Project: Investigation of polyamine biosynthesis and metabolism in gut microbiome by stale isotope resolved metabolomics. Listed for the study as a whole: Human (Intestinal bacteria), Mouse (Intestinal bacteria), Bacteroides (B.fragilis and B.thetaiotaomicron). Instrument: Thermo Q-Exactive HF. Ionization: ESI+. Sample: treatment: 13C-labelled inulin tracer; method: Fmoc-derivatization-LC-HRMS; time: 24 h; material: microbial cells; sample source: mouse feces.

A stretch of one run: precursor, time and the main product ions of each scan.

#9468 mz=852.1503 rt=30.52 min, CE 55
M/Z = 198.0208 297.0714 392.0344 585.8228
Int. = 858 943 919 999

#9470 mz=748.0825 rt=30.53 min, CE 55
M/Z = 71.0508 95.0908 157.9937 185.0378 264.8719 270.0264
Int. = 636 730 764 999 777 826

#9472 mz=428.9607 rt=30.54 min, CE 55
M/Z = 52.1615 54.6724 58.0375 58.6027 91.5003 94.8804 140.5551 165.4982 254.9505
Int. = 791 790 984 749 957 948 990 968 999

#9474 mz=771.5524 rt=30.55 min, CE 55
M/Z = 67.5717 78.2270 102.1321 153.7494 417.2437
Int. = 788 919 815 964 999

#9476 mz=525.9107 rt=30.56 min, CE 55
M/Z = 53.0616 55.3549 60.8589 67.0140 102.5290 132.7887 163.3896 219.1246
Int. = 715 752 665 819 971 889 999 898

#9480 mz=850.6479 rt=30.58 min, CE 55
M/Z = 67.0999 242.8313 281.1432 439.0025 540.9323
Int. = 844 882 940 999 928

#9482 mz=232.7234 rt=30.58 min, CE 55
M/Z = 59.9876 71.5269 85.5222 86.8413 106.8643 112.2281 168.5901 174.9980 177.6066
Int. = 743 768 898 828 966 999 846 855 783

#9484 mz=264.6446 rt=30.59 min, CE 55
M/Z = 52.6373 55.5937 64.8324 75.1812 83.1065 88.5056 139.9715 252.2804
Int. = 722 749 705 783 798 827 820 999

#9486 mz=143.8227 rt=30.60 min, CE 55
M/Z = 53.2084 54.0044 54.6041 57.6484 69.3413 76.5591 110.7102 111.1825 132.5645
Int. = 626 644 610 782 999 818 994 771 958

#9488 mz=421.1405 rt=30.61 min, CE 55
M/Z = 60.0692 83.0104 119.0036 145.9795 181.0742 257.8739 293.7544 406.1183
Int. = 562 637 652 697 829 701 999 739

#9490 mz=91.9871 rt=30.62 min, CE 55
M/Z = 57.8150 66.5314 76.4792 78.8893
Int. = 888 940 999 766

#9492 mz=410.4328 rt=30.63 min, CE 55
M/Z = 51.2291 53.7617 67.1335 110.2670 138.2889 165.7653 173.3890 295.4409 306.5013 361.3800
Int. = 753 731 734 925 915 902 920 927 999 858

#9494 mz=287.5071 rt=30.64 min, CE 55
M/Z = 50.8974 54.3309 54.7567 58.2528 58.5261 65.7473 74.5548 247.6056 285.2052
Int. = 637 642 648 570 601 739 999 773 718

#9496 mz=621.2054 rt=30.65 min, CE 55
M/Z = 50.2821 56.6601 63.2943 75.5344 121.1521 154.2685 532.5201
Int. = 780 679 743 849 999 886 917

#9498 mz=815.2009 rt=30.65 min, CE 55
M/Z = 58.0295 261.8747 311.8236 343.6824
Int. = 710 789 865 999

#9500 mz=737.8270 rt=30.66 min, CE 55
M/Z = 222.1075 291.8154 535.0358 735.1818
Int. = 781 840 838 999

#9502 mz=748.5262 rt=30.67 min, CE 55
M/Z = 66.0292 77.9376 106.9663 224.0539 395.0166 418.2866 466.1084 609.2683
Int. = 694 733 748 836 943 793 919 999

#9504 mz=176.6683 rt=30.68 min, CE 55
M/Z = 51.6293 53.0080 59.2271 63.0300 65.4435 78.1784 81.7905 82.6758 90.2674 91.1781 96.6139 107.7247
Int. = 927 960 934 786 998 883 893 958 999 957 805 916

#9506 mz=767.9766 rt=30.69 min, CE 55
M/Z = 64.9410 145.8510 211.8372 245.1225 348.0689 358.7296 398.0356 755.3178
Int. = 813 795 853 812 828 860 878 999

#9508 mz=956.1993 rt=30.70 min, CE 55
M/Z = 70.0368 119.9723 175.8559 296.0350 830.0385
Int. = 762 988 886 879 999

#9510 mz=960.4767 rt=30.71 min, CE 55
M/Z = 84.3193 92.3120 95.5998 98.6457 160.7445 218.7176 265.6716 345.4468 393.5995 401.8384 433.9328 441.9419
Int. = 772 792 999 823 799 795 776 924 921 824 853 800

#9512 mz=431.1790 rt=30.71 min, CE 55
M/Z = 54.1432 58.1487 58.3876 80.4354 122.2601 152.6439 401.9280
Int. = 820 806 912 999 913 951 945

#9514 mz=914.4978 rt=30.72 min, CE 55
M/Z = 120.8367 210.9423 358.1894 427.4238 432.1229 448.2845 461.8642 810.6485
Int. = 698 720 812 767 795 781 826 999

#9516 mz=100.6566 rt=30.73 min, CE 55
M/Z = 54.5911 73.4097 81.5192 85.3097 96.2061 98.9291
Int. = 872 799 999 831 922 870

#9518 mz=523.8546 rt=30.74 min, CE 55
M/Z = 84.0073 85.4674 104.2157 106.7660 109.2887 136.8948 142.3371 156.2739 399.9364
Int. = 999 795 702 704 823 729 732 782 899

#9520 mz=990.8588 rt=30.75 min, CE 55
M/Z = 447.8490 482.9466 494.0482 930.6005 942.1181
Int. = 895 896 884 999 859

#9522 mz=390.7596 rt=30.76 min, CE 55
M/Z = 59.8518 75.2789 102.1041 121.7162 211.1461 227.5818 264.8588
Int. = 797 823 825 745 792 999 869

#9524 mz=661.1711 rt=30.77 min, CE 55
M/Z = 58.0529 75.9620 208.7977 250.1011 514.7736
Int. = 808 822 973 898 999

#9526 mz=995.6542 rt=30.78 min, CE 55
M/Z = 133.9816 163.1700 195.9617 288.1154 294.8582 297.1338 442.6701 626.6373
Int. = 999 826 878 879 940 879 983 938

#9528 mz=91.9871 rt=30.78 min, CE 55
M/Z = 53.1345 57.5189 58.1051 78.3249 79.5448
Int. = 905 923 822 947 999
